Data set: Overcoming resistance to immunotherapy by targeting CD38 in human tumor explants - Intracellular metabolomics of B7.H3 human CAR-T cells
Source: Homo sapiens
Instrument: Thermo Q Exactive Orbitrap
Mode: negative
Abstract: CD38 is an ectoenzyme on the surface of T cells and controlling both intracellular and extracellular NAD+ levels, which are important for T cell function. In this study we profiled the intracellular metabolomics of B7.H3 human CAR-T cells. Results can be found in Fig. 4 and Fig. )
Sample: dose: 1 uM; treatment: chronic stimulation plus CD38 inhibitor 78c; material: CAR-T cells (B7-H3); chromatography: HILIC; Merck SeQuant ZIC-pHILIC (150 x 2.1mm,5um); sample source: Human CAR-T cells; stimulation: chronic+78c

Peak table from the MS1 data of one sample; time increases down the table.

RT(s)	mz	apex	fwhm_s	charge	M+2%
1096	689.742	3.0e5	9	1	-
1096	697.729	2.6e5	8	1	-
1096	583.775	2.6e5	7	-	-
1096	611.760	2.6e5	7	1	-
1096	664.741	2.5e5	7	1	-
1096	962.642	2.5e5	9	-	-
1096	603.771	2.1e5	8	-	-
1098	200.942	1.3e6	16	-	-
1098	472.808	1.1e6	15	-	-
1098	538.779	7.5e5	13	-	-
1098	644.745	6.5e5	9	1	12
1098	424.828	5.9e5	12	1	-
1098	222.923	3.4e5	13	-	-
1098	140.939	2.7e5	15	-	-
1098	477.810	2.4e5	8	-	-
1098	705.716	2.3e5	7	1	-
1098	672.728	2.1e5	8	1	-
1098	758.700	1.9e5	6	-	-
1098	717.725	1.9e5	8	1	-
1098	978.615	1.9e5	7	-	-
1098	725.712	1.8e5	8	1	-
1099	156.952	7.9e5	15	-	-
1099	660.719	4.2e5	12	1	-
1099	371.846	3.0e5	12	-	-
1099	434.813	2.6e5	16	-	-
1099	872.650	2.5e5	9	-	-
1099	652.732	2.4e5	8	1	-
1099	304.869	2.2e5	14	-	-
1099	161.957	2.1e5	13	-	-
1099	591.762	2.0e5	8	-	-
1099	485.797	2.0e5	13	-	-
1099	391.843	1.8e5	13	-	-
1099	733.698	1.7e5	9	1	-
1099	619.747	1.7e5	13	-	-
1100	72.970	7.9e5	14	-	-
1100	766.686	3.3e5	9	1	-
1100	888.624	2.3e5	9	1	27
1100	141.973	2.2e5	14	-	-
1100	782.659	2.1e5	11	-	-
1100	599.749	1.7e5	13	1	-
1101	448.789	9.2e5	17	1	20
1101	194.908	5.2e5	13	-	-
1101	198.905	5.2e5	14	-	-
1101	554.755	4.7e5	15	-	-
1101	594.747	2.7e5	15	-	-
1101	433.816	1.7e5	19	-	-
1102	382.818	8.9e5	17	-	-
1102	276.853	6.8e5	11	-	-
1102	236.861	5.7e5	9	-	-
1102	488.782	5.1e5	18	-	-
1102	676.695	2.5e5	11	1	29
1102	384.816	1.9e5	15	-	-
1104	342.825	8.7e5	14	-	-
1104	464.763	3.7e5	12	-	-
1104	154.915	2.4e5	11	-	-
1104	358.799	1.6e5	12	-	-
1105	570.728	2.7e5	13	-	-
1105	398.792	2.4e5	13	-	-
1105	440.802	2.3e5	14	-	-
1105	504.755	2.3e5	13	-	-
1105	344.823	1.8e5	13	-	-
1111	144.975	1.2e6	12	-	-
1111	94.993	8.1e5	12	-	-
1111	156.908	4.0e5	75	-	-
1119	628.772	1.8e5	11	-	-
1128	312.914	2.7e5	40	-	-
1134	268.924	1.1e6	41	-	-
1134	440.860	7.0e5	5	-	-
1134	347.886	5.6e5	5	-	-
1134	367.882	5.4e5	5	-	-
1134	506.832	4.7e5	5	-	-
1134	612.799	4.1e5	5	-	-
1134	546.824	2.6e5	5	-	-
1134	408.855	2.4e5	5	-	-
1135	95.980	6.0e5	11	-	-
1145	94.993	9.0e5	13	-	-
1162	83.025	2.6e5	5	-	-
1174	95.980	6.8e5	51	-	-
1174	440.860	3.0e5	5	-	-
1185	83.025	3.4e5	5	-	-
1185	113.035	1.6e5	5	-	-
1191	95.980	7.6e5	10	-	-
1191	83.025	2.0e5	5	-	-
1194	94.993	1.1e6	19	-	-
1197	83.025	4.5e5	5	-	-
1197	111.020	2.4e5	5	-	-
1197	100.004	2.2e5	5	-	-
1197	86.025	1.9e5	5	-	-
1197	113.035	1.9e5	5	-	-
1197	96.009	1.9e5	6	-	-
